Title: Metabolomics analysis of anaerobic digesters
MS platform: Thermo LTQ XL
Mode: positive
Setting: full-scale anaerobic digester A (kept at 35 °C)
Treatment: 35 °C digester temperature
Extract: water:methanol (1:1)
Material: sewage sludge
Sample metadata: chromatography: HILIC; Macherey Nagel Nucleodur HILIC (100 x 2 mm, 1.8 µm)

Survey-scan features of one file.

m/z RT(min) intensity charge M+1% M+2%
286.106 11.25 2.1e4 - - -
472.633 11.25 1.8e4 - - -
88.075 11.27 7.1e4 - - -
452.634 11.27 6.0e4 2 61 -
464.625 11.27 2.8e4 - - -
288.117 11.27 1.9e4 - - -
371.079 11.28 3.2e4 - - -
390.099 11.30 3.0e5 - - -
332.074 11.30 5.1e4 - - -
658.091 11.30 3.9e4 - - -
310.099 11.30 3.7e4 - - -
268.993 11.30 3.5e4 - - -
106.086 11.30 1.6e4 - - -
186.992 11.31 6.3e4 - - -
524.623 11.31 3.4e4 - - -
484.619 11.31 2.8e4 - - -
413.078 11.31 2.5e4 - - -
375.250 11.31 2.2e4 - - -
330.057 11.31 2.0e4 - - -
452.148 11.31 1.8e4 - - -
194.717 11.31 1.5e4 - - -
269.008 11.31 1.3e4 - - -
494.083 11.32 1.5e5 - - -
412.581 11.32 1.6e4 - - -
491.609 11.32 1.6e4 - - -
88.075 11.34 7.5e4 - - -
463.625 11.34 6.3e4 - - -
453.082 11.34 3.5e4 - - -
309.099 11.35 3.5e5 - - -
308.090 11.35 4.4e4 - - -
453.633 11.35 2.1e4 - - -
308.078 11.35 1.8e4 - - -
60.044 11.37 3.0e5 - - -
186.977 11.37 1.1e4 - - -
308.086 11.38 4.2e4 - - -
495.086 11.38 2.9e4 - - -
535.085 11.38 2.2e4 - - -
186.983 11.38 1.4e4 - - -
483.622 11.40 4.0e4 - - -
464.624 11.40 1.5e4 - - -
